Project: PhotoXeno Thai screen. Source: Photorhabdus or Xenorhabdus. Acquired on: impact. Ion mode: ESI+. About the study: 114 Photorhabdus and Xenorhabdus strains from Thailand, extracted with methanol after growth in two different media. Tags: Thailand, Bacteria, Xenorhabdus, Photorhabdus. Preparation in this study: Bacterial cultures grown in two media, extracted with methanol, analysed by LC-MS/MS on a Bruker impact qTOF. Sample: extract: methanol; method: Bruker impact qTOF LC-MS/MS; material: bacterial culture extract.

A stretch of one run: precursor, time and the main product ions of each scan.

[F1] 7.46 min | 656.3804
peak_mz: [102.0664, 124.0798, 133.0851, 146.0930, 155.0984, 168.1065, 177.1120, 199.1253, 221.1383, 243.1504]
intensity: [300, 441, 999, 378, 294, 181, 585, 196, 344, 176]

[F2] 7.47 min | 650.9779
peak_mz: [102.0664, 124.0797, 133.0852, 144.0762, 146.0931, 155.0982, 166.0901, 168.1069, 177.1120, 221.1380]
intensity: [377, 448, 999, 180, 367, 245, 200, 194, 530, 281]

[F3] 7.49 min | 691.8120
peak_mz: [102.0662, 124.0797, 133.0852, 146.0934, 155.0983, 168.1068, 177.1121, 199.1259, 221.1382, 243.1515]
intensity: [373, 474, 999, 313, 312, 211, 686, 246, 318, 177]

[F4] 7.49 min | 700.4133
peak_mz: [102.0663, 124.0797, 133.0852, 144.0762, 146.0927, 155.0986, 166.0900, 177.1121, 199.1249, 221.1386]
intensity: [382, 490, 999, 208, 348, 288, 223, 655, 217, 322]

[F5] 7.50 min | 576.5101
peak_mz: [102.0662, 124.0796, 133.0852, 146.0930, 155.0983, 166.0900, 168.1066, 177.1120, 199.1249, 221.1385]
intensity: [509, 528, 999, 417, 327, 144, 195, 637, 249, 300]

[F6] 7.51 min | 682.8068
peak_mz: [102.0660, 124.0794, 133.0851, 146.0931, 155.0983, 166.0900, 177.1119, 188.1031, 199.1239, 221.1384]
intensity: [405, 529, 999, 331, 282, 255, 764, 258, 224, 320]

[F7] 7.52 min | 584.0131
peak_mz: [102.0663, 124.0797, 133.0851, 146.0932, 155.0984, 166.0901, 168.1069, 177.1121, 199.1251, 221.1384]
intensity: [492, 532, 999, 388, 337, 148, 206, 664, 234, 297]

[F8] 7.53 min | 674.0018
peak_mz: [102.0663, 124.0799, 133.0851, 144.0762, 146.0930, 155.0986, 166.0898, 177.1122, 199.1250, 221.1381]
intensity: [394, 493, 999, 211, 340, 235, 245, 639, 239, 302]

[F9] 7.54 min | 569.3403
peak_mz: [102.0663, 124.0797, 133.0852, 146.0929, 155.0984, 166.0899, 168.1071, 177.1122, 199.1247, 221.1378]
intensity: [570, 667, 999, 415, 351, 142, 236, 642, 225, 317]

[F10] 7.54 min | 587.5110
peak_mz: [102.0661, 124.0799, 133.0853, 146.0932, 155.0987, 166.0901, 168.1069, 177.1118, 199.1254, 221.1385]
intensity: [561, 599, 999, 394, 299, 143, 212, 640, 224, 289]

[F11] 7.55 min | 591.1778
peak_mz: [102.0662, 124.0797, 133.0852, 146.0929, 155.0984, 166.0896, 168.1069, 177.1120, 199.1250, 221.1380]
intensity: [458, 561, 999, 383, 303, 184, 175, 635, 189, 260]

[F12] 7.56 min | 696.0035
peak_mz: [102.0663, 124.0798, 133.0852, 146.0934, 155.0983, 168.1063, 177.1119, 199.1254, 221.1381, 265.1645]
intensity: [310, 397, 999, 254, 195, 157, 573, 172, 248, 133]

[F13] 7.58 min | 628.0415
peak_mz: [102.0662, 124.0798, 133.0851, 146.0930, 155.0984, 168.1066, 177.1121, 199.1250, 221.1382, 243.1512]
intensity: [453, 491, 999, 371, 311, 182, 628, 216, 312, 151]

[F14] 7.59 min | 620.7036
peak_mz: [102.0664, 124.0798, 133.0851, 146.0931, 155.0985, 166.0902, 168.1066, 177.1120, 199.1251, 221.1382]
intensity: [439, 501, 999, 431, 290, 160, 202, 606, 267, 340]

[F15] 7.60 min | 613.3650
peak_mz: [102.0663, 124.0798, 133.0851, 146.0931, 155.0985, 166.0901, 168.1068, 177.1122, 199.1252, 221.1381]
intensity: [504, 521, 999, 358, 326, 186, 235, 661, 235, 267]

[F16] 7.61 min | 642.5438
peak_mz: [102.0662, 124.0796, 133.0852, 146.0932, 155.0984, 166.0900, 168.1069, 177.1122, 199.1253, 221.1381]
intensity: [418, 493, 999, 347, 280, 160, 191, 621, 215, 305]

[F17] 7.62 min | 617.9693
peak_mz: [102.0664, 124.0798, 133.0852, 144.0762, 146.0932, 155.0984, 168.1069, 177.1122, 199.1252, 221.1385]
intensity: [535, 537, 999, 142, 420, 312, 228, 683, 216, 309]

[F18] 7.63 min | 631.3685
peak_mz: [102.0663, 124.0799, 133.0853, 144.0766, 146.0928, 155.0983, 168.1072, 177.1120, 199.1250, 221.1378]
intensity: [440, 515, 999, 169, 378, 287, 181, 678, 239, 267]

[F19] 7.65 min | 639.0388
peak_mz: [102.0661, 124.0797, 133.0851, 144.0762, 146.0933, 155.0985, 168.1067, 177.1121, 199.1248, 221.1381]
intensity: [472, 569, 999, 157, 352, 292, 201, 659, 202, 293]

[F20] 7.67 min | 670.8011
peak_mz: [102.0665, 117.0901, 124.0796, 133.0851, 144.0761, 146.0930, 155.0981, 168.1072, 177.1120, 221.1388]
intensity: [402, 188, 546, 999, 207, 400, 313, 211, 662, 340]

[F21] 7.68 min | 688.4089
peak_mz: [102.0662, 124.0799, 133.0852, 144.0758, 146.0932, 155.0983, 168.1067, 177.1121, 199.1246, 221.1387]
intensity: [361, 538, 999, 218, 372, 320, 224, 640, 229, 250]

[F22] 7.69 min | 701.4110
peak_mz: [102.0662, 124.0797, 133.0854, 146.0934, 155.0980, 166.0898, 177.1121, 188.1030, 199.1255, 221.1387]
intensity: [465, 482, 999, 418, 282, 210, 683, 194, 250, 352]

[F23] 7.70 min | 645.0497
peak_mz: [102.0662, 117.0901, 124.0798, 133.0851, 144.0761, 146.0933, 155.0983, 166.0894, 177.1119, 188.1031]
intensity: [818, 143, 694, 999, 312, 350, 145, 242, 509, 210]

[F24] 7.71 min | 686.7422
peak_mz: [102.0661, 124.0797, 133.0851, 144.0761, 146.0928, 155.0986, 166.0899, 177.1116, 188.1030, 221.1375]
intensity: [724, 605, 999, 214, 245, 209, 212, 425, 142, 123]

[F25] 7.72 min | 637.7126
peak_mz: [102.0662, 117.0896, 124.0798, 133.0851, 144.0760, 146.0932, 155.0985, 166.0898, 177.1122, 188.1034]
intensity: [654, 148, 524, 999, 223, 274, 137, 164, 388, 118]

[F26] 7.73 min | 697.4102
peak_mz: [102.0662, 117.0897, 124.0799, 133.0849, 144.0763, 146.0930, 155.0981, 166.0896, 168.1067, 177.1116]
intensity: [680, 140, 609, 999, 146, 373, 185, 213, 135, 398]

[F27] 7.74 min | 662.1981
peak_mz: [102.0663, 117.0902, 124.0798, 133.0852, 144.0762, 146.0931, 155.0980, 166.0900, 177.1122, 188.1028]
intensity: [626, 168, 667, 999, 296, 292, 157, 248, 397, 148]

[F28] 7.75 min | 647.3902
peak_mz: [102.0662, 117.0901, 124.0798, 133.0851, 144.0763, 146.0930, 155.0983, 166.0899, 177.1121, 221.1379]
intensity: [660, 137, 538, 999, 208, 310, 158, 130, 424, 111]

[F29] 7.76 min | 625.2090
peak_mz: [102.0663, 124.0797, 133.0851, 144.0762, 146.0930, 155.0985, 168.1068, 177.1122, 199.1245, 221.1384]
intensity: [440, 496, 999, 142, 380, 295, 235, 610, 168, 287]

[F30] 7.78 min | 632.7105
peak_mz: [102.0662, 117.0896, 124.0796, 133.0852, 146.0929, 155.0984, 168.1071, 177.1119, 199.1250, 221.1388]
intensity: [472, 159, 607, 999, 354, 268, 223, 635, 206, 289]

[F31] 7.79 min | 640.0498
peak_mz: [102.0661, 124.0796, 133.0853, 146.0930, 155.0983, 166.0900, 168.1067, 177.1123, 199.1248, 221.1389]
intensity: [539, 523, 999, 423, 311, 233, 269, 722, 195, 303]

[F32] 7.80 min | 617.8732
peak_mz: [102.0663, 124.0798, 133.0852, 146.0931, 155.0987, 166.0899, 168.1069, 177.1123, 199.1254, 221.1383]
intensity: [516, 697, 999, 429, 296, 158, 204, 699, 193, 248]

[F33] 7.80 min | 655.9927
peak_mz: [102.0661, 124.0800, 133.0851, 146.0931, 155.0985, 168.1066, 177.1122, 199.1249, 221.1383, 265.1646]
intensity: [411, 541, 999, 427, 288, 232, 634, 209, 302, 148]

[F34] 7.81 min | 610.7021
peak_mz: [102.0661, 117.0900, 124.0795, 133.0852, 144.0766, 146.0932, 155.0984, 166.0895, 168.1074, 177.1123]
intensity: [848, 132, 644, 999, 219, 356, 122, 232, 126, 407]

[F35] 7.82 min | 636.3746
peak_mz: [102.0663, 124.0797, 133.0851, 144.0762, 146.0932, 155.0988, 166.0891, 168.1065, 177.1121, 188.1027]
intensity: [849, 619, 999, 220, 329, 154, 167, 139, 407, 109]

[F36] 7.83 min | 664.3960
peak_mz: [102.0661, 117.0904, 124.0796, 133.0853, 144.0766, 146.0931, 155.0974, 166.0902, 168.1064, 177.1116]
intensity: [641, 140, 593, 999, 219, 272, 170, 185, 172, 397]

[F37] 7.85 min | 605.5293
peak_mz: [102.0662, 117.0900, 124.0799, 133.0853, 146.0930, 155.0984, 168.1068, 177.1120, 199.1248, 221.1382]
intensity: [460, 230, 582, 999, 394, 277, 216, 698, 202, 292]

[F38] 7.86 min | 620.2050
peak_mz: [102.0662, 117.0901, 124.0797, 133.0850, 144.0762, 146.0930, 155.0984, 166.0904, 168.1069, 177.1119]
intensity: [686, 156, 542, 999, 183, 265, 150, 159, 101, 362]

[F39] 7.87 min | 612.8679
peak_mz: [102.0663, 117.0902, 124.0798, 133.0851, 146.0932, 155.0983, 168.1065, 177.1120, 199.1249, 221.1387]
intensity: [497, 191, 563, 999, 440, 267, 236, 663, 193, 329]

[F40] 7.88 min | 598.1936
peak_mz: [102.0662, 117.0902, 124.0798, 133.0852, 146.0931, 155.0985, 168.1071, 177.1120, 199.1253, 221.1382]
intensity: [531, 152, 518, 999, 396, 313, 230, 604, 169, 327]

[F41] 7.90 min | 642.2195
peak_mz: [102.0661, 117.0900, 124.0798, 133.0851, 146.0931, 155.0985, 168.1066, 177.1120, 199.1252, 221.1383]
intensity: [484, 302, 442, 999, 399, 271, 206, 647, 219, 290]

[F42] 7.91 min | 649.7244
peak_mz: [102.0664, 117.0902, 124.0798, 133.0852, 146.0934, 155.0983, 168.1071, 177.1123, 199.1247, 221.1383]
intensity: [384, 269, 489, 999, 354, 230, 220, 575, 187, 278]

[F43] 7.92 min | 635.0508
peak_mz: [102.0662, 117.0905, 124.0799, 133.0853, 144.0764, 146.0932, 155.0989, 166.0898, 168.1074, 177.1121]
intensity: [784, 149, 593, 999, 160, 313, 168, 142, 151, 368]

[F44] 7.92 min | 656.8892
peak_mz: [102.0664, 117.0900, 124.0797, 133.0852, 146.0930, 155.0983, 168.1068, 177.1120, 199.1250, 221.1380]
intensity: [468, 268, 515, 999, 347, 299, 231, 654, 200, 300]

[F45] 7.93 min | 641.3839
peak_mz: [102.0660, 117.0898, 124.0798, 133.0854, 144.0759, 146.0933, 155.0988, 166.0900, 168.1071, 177.1122]
intensity: [745, 153, 715, 999, 161, 348, 169, 182, 157, 484]

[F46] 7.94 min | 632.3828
peak_mz: [102.0663, 117.0901, 124.0798, 133.0853, 144.0760, 146.0932, 155.0983, 166.0898, 168.1073, 177.1121]
intensity: [829, 178, 776, 999, 234, 333, 213, 185, 184, 460]

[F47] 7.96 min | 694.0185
peak_mz: [102.0662, 117.0905, 124.0796, 133.0854, 144.0759, 146.0929, 155.0984, 166.0904, 177.1122, 188.1039]
intensity: [618, 231, 490, 999, 307, 376, 146, 187, 462, 130]

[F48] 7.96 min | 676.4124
peak_mz: [102.0661, 117.0900, 124.0798, 133.0852, 144.0767, 146.0930, 155.0981, 166.0904, 177.1122, 188.1026]
intensity: [591, 139, 572, 999, 166, 271, 188, 189, 327, 99]

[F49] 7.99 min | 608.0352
peak_mz: [102.0661, 117.0904, 124.0798, 133.0852, 144.0762, 146.0931, 155.0986, 166.0897, 168.1074, 177.1122]
intensity: [745, 210, 646, 999, 184, 331, 166, 143, 112, 406]

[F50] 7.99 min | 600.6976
peak_mz: [102.0663, 117.0903, 124.0800, 133.0852, 144.0762, 146.0929, 155.0983, 166.0904, 177.1116, 188.1034]
intensity: [738, 156, 593, 999, 211, 321, 149, 120, 344, 117]

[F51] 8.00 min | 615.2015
peak_mz: [102.0664, 117.0899, 124.0799, 133.0853, 144.0764, 146.0934, 155.0988, 166.0900, 177.1122, 188.1038]
intensity: [646, 155, 599, 999, 180, 325, 173, 140, 346, 119]

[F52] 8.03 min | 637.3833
peak_mz: [102.0663, 117.0901, 124.0798, 133.0853, 146.0933, 155.0984, 168.1066, 177.1122, 199.1252, 221.1377]
intensity: [522, 303, 553, 999, 350, 270, 280, 638, 197, 338]

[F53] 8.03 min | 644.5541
peak_mz: [102.0663, 117.0901, 124.0797, 133.0852, 146.0929, 155.0984, 166.0897, 168.1070, 177.1120, 221.1381]
intensity: [500, 269, 598, 999, 413, 280, 168, 227, 645, 284]

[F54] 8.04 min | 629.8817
peak_mz: [102.0663, 117.0900, 124.0797, 133.0854, 146.0930, 155.0983, 168.1070, 177.1120, 199.1249, 221.1383]
intensity: [462, 246, 581, 999, 408, 242, 264, 650, 213, 294]

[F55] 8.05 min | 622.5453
peak_mz: [102.0662, 117.0896, 124.0799, 133.0851, 144.0764, 146.0929, 155.0984, 166.0900, 168.1073, 177.1122]
intensity: [815, 213, 639, 999, 163, 318, 151, 143, 114, 415]

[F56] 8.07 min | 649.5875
peak_mz: [102.0664, 117.0901, 124.0798, 133.0851, 144.0759, 146.0930, 155.0987, 166.0898, 168.1072, 177.1118]
intensity: [718, 221, 576, 999, 216, 330, 195, 151, 156, 426]

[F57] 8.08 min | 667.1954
peak_mz: [102.0663, 117.0900, 124.0798, 133.0851, 144.0767, 146.0934, 155.0989, 166.0898, 177.1124, 188.1032]
intensity: [625, 177, 513, 999, 220, 262, 138, 160, 406, 115]

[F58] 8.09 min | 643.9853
peak_mz: [102.0663, 117.0897, 124.0796, 133.0852, 144.0767, 146.0935, 155.0983, 166.0904, 168.1063, 177.1125]
intensity: [630, 177, 640, 999, 198, 273, 143, 155, 104, 358]

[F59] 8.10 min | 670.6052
peak_mz: [102.0663, 117.0902, 124.0798, 133.0853, 144.0764, 146.0931, 155.0985, 168.1071, 177.1123, 188.1031]
intensity: [600, 212, 603, 999, 201, 281, 156, 113, 390, 119]

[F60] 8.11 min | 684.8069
peak_mz: [102.0662, 117.0898, 124.0799, 133.0853, 144.0761, 146.0930, 155.0983, 166.0898, 168.1068, 177.1121]
intensity: [595, 182, 562, 999, 193, 302, 141, 157, 133, 456]

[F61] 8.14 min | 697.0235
peak_mz: [102.0664, 117.0902, 124.0796, 133.0852, 144.0762, 146.0930, 166.0900, 168.1066, 177.1121, 221.1382]
intensity: [562, 217, 545, 999, 161, 253, 149, 170, 428, 146]

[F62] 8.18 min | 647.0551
peak_mz: [102.0663, 117.0901, 124.0798, 133.0853, 144.0764, 146.0930, 155.0983, 166.0897, 168.1073, 177.1121]
intensity: [665, 170, 608, 999, 182, 341, 143, 151, 117, 399]

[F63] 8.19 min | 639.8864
peak_mz: [102.0662, 117.0902, 124.0797, 133.0853, 144.0765, 146.0929, 155.0984, 166.0897, 168.1068, 177.1118]
intensity: [768, 182, 557, 999, 181, 313, 144, 155, 126, 394]

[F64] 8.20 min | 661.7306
peak_mz: [102.0662, 117.0899, 124.0796, 133.0851, 144.0762, 146.0935, 155.0989, 166.0900, 168.1067, 177.1124]
intensity: [739, 164, 619, 999, 224, 325, 145, 183, 142, 393]

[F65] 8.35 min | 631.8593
peak_mz: [102.0663, 117.0899, 124.0798, 133.0853, 144.0762, 146.0931, 155.0983, 166.0903, 177.1124, 221.1387]
intensity: [703, 163, 559, 999, 258, 296, 171, 183, 417, 110]

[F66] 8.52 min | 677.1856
peak_mz: [102.0663, 117.0898, 124.0797, 133.0851, 144.0760, 146.0928, 155.0983, 166.0900, 177.1118, 188.1033]
intensity: [545, 172, 453, 999, 219, 234, 155, 165, 376, 165]

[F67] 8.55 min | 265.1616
peak_mz: [97.9676, 134.9543, 140.9977, 150.9510, 152.0134, 168.9919, 191.0864, 192.0918, 219.0818, 220.0888]
intensity: [390, 630, 376, 417, 424, 280, 410, 821, 472, 999]

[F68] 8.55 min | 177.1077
peak_mz: [101.0009, 102.9294, 103.0521, 115.0520, 120.0797, 127.0527, 128.0633, 129.0691, 145.0731, 155.0614]
intensity: [627, 239, 355, 216, 999, 255, 439, 222, 194, 189]

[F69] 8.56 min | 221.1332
peak_mz: [100.9113, 105.0320, 115.0541, 134.9546, 150.9511, 165.0679, 167.0546, 189.0703, 191.0857, 192.0936]
intensity: [165, 179, 165, 421, 225, 173, 170, 326, 999, 401]

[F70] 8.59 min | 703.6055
peak_mz: [102.0661, 117.0900, 124.0796, 133.0852, 144.0762, 146.0932, 155.0979, 166.0898, 177.1120, 188.1027]
intensity: [505, 237, 513, 999, 235, 274, 133, 139, 385, 124]

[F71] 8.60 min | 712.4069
peak_mz: [102.0663, 117.0900, 124.0797, 133.0852, 144.0762, 146.0932, 166.0898, 168.1072, 177.1117, 188.1021]
intensity: [635, 298, 565, 999, 280, 270, 247, 159, 394, 198]

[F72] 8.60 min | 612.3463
peak_mz: [102.0664, 117.0902, 124.0799, 133.0852, 144.0763, 146.0929, 155.0984, 166.0901, 168.1070, 177.1122]
intensity: [719, 160, 561, 999, 194, 272, 123, 149, 101, 416]

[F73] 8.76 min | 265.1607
peak_mz: [97.9671, 125.0019, 134.9557, 152.0696, 183.1116, 186.9564, 191.0842, 192.0908, 202.0743, 220.0882]
intensity: [218, 246, 508, 240, 191, 224, 595, 999, 262, 470]

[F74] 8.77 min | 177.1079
peak_mz: [97.0057, 101.0034, 103.8998, 106.9970, 117.0697, 120.0797, 128.0617, 129.0671, 134.9563, 155.0603]
intensity: [205, 549, 218, 370, 284, 721, 999, 278, 251, 271]

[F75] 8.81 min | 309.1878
peak_mz: [121.0993, 129.0667, 136.9493, 136.9732, 138.9692, 152.9444, 154.9822, 175.8999, 234.9005, 252.0337]
intensity: [128, 128, 119, 999, 102, 181, 102, 163, 111, 105]

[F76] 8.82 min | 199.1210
peak_mz: [98.0592, 100.0751, 100.9119, 112.1089, 113.9649, 114.9713, 124.1122, 153.0655, 154.0709, 169.1311]
intensity: [896, 999, 310, 351, 324, 482, 606, 441, 648, 358]

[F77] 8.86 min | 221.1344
peak_mz: [101.9487, 104.9148, 117.9161, 119.9348, 134.9559, 139.0290, 164.9404, 189.0722, 191.0851, 192.0921]
intensity: [157, 149, 165, 149, 642, 165, 180, 349, 999, 646]

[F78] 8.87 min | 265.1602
peak_mz: [97.9655, 113.9616, 115.0520, 118.9242, 134.9550, 150.9511, 152.0125, 191.0846, 192.0916, 221.0913]
intensity: [460, 454, 318, 383, 487, 337, 370, 999, 590, 272]

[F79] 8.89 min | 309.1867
peak_mz: [118.9980, 121.0534, 125.0260, 134.9553, 136.9724, 152.9452, 156.8885, 167.0602, 185.0711, 193.0449]
intensity: [274, 232, 280, 529, 999, 280, 327, 791, 375, 274]

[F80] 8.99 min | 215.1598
peak_mz: [98.0598, 115.0524, 138.9989, 141.0676, 152.1052, 155.8944, 165.0679, 183.1471, 190.0760, 191.0859]
intensity: [574, 454, 296, 287, 229, 363, 268, 287, 378, 999]

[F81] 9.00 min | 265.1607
peak_mz: [95.0876, 96.0241, 118.9991, 125.0007, 135.0769, 191.0858, 192.0935, 203.0848, 220.0868, 263.2252]
intensity: [358, 351, 413, 344, 358, 469, 999, 434, 517, 317]

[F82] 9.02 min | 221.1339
peak_mz: [102.9146, 107.0613, 118.9206, 134.9546, 145.0612, 148.0202, 189.0707, 191.0856, 192.0907, 204.0936]
intensity: [175, 191, 171, 358, 162, 200, 171, 999, 354, 208]

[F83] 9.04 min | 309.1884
peak_mz: [98.9749, 105.0695, 107.0455, 107.0833, 117.0226, 119.0841, 125.0022, 131.0003, 135.0786, 136.9737]
intensity: [245, 209, 154, 154, 252, 479, 135, 172, 194, 999]

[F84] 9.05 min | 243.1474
peak_mz: [96.0199, 98.0609, 98.9738, 105.0682, 107.0844, 108.0861, 110.9744, 114.0312, 120.0794, 135.0788]
intensity: [329, 333, 179, 311, 999, 326, 230, 179, 728, 307]

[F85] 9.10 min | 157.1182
peak_mz: [96.0695, 96.9615, 97.9932, 99.0608, 100.9423, 115.9637, 116.0070, 116.9745, 129.0447, 144.0804]
intensity: [404, 619, 345, 321, 559, 345, 321, 642, 321, 999]

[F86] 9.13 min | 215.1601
peak_mz: [98.0587, 98.9446, 101.0023, 115.0542, 132.0053, 134.9583, 142.0414, 191.0859, 192.0902, 211.1428]
intensity: [293, 141, 176, 152, 159, 187, 152, 999, 219, 187]

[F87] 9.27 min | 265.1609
peak_mz: [97.9676, 132.9400, 150.9474, 152.0703, 183.0919, 191.0861, 192.0933, 204.0891, 221.0915, 261.1378]
intensity: [253, 370, 329, 382, 999, 576, 241, 200, 276, 182]

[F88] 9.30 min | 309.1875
peak_mz: [136.9734, 140.9960, 141.9982, 150.9517, 152.9451, 153.9498, 154.9832, 161.0327, 175.0329, 306.2177]
intensity: [999, 139, 194, 212, 220, 139, 183, 128, 139, 128]

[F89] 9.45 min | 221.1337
peak_mz: [115.0542, 134.9558, 139.0590, 157.0139, 189.0694, 190.0755, 191.0852, 192.0913, 193.0945, 204.0920]
intensity: [138, 279, 126, 103, 253, 162, 999, 485, 118, 223]

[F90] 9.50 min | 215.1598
peak_mz: [98.0586, 114.0900, 129.0732, 134.9543, 154.0724, 155.0755, 183.1474, 189.0679, 190.0811, 191.0849]
intensity: [594, 252, 181, 322, 248, 212, 181, 145, 177, 999]

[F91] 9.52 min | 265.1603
peak_mz: [95.0843, 121.0417, 134.9756, 142.0012, 150.9498, 152.0727, 155.0578, 191.0862, 192.0931, 220.0878]
intensity: [271, 195, 200, 215, 379, 374, 236, 779, 999, 312]

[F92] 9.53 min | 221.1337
peak_mz: [134.9562, 134.9798, 148.8099, 152.9506, 162.9536, 189.0704, 190.0760, 191.0027, 191.0861, 192.0930]
intensity: [694, 263, 281, 401, 281, 359, 502, 239, 999, 766]

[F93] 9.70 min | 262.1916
peak_mz: [97.9669, 115.0530, 119.0915, 134.9512, 143.0108, 167.0733, 174.9008, 191.0868, 192.0936, 220.0873]
intensity: [560, 358, 257, 257, 283, 999, 310, 857, 878, 358]

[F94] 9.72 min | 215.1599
peak_mz: [98.0588, 110.0592, 128.0618, 134.9538, 139.1216, 154.0729, 165.0702, 189.0705, 191.0851, 192.0950]
intensity: [574, 231, 278, 213, 217, 236, 231, 227, 999, 328]

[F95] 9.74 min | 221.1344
peak_mz: [103.0545, 111.0445, 118.0375, 123.0792, 123.1113, 134.9552, 140.0452, 190.0916, 191.0849, 204.0951]
intensity: [171, 206, 171, 168, 147, 161, 241, 238, 999, 150]

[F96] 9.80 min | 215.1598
peak_mz: [98.0575, 99.0584, 115.0531, 134.9573, 138.1311, 155.0621, 187.1230, 189.0707, 191.0855, 202.0755]
intensity: [307, 236, 505, 362, 236, 247, 236, 225, 999, 280]

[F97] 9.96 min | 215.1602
peak_mz: [99.9899, 114.0474, 115.0521, 142.0425, 154.0718, 160.8984, 176.9677, 191.0848, 192.0943, 204.0925]
intensity: [213, 201, 296, 284, 219, 230, 207, 999, 402, 236]

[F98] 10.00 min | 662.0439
peak_mz: [102.0663, 115.0747, 117.0903, 124.0797, 133.0853, 144.0763, 146.0930, 155.0981, 166.0903, 177.1122]
intensity: [609, 123, 219, 550, 999, 175, 302, 157, 135, 409]

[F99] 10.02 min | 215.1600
peak_mz: [98.0587, 101.0016, 102.0445, 108.0554, 109.0191, 114.0914, 115.0542, 191.0869, 192.0904, 211.1441]
intensity: [316, 216, 272, 233, 189, 205, 316, 999, 433, 278]

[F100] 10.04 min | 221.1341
peak_mz: [106.0634, 134.9558, 135.9261, 141.0284, 162.9445, 189.0685, 190.0755, 191.0848, 192.0914, 193.0959]
intensity: [87, 209, 75, 79, 75, 181, 187, 999, 83, 85]
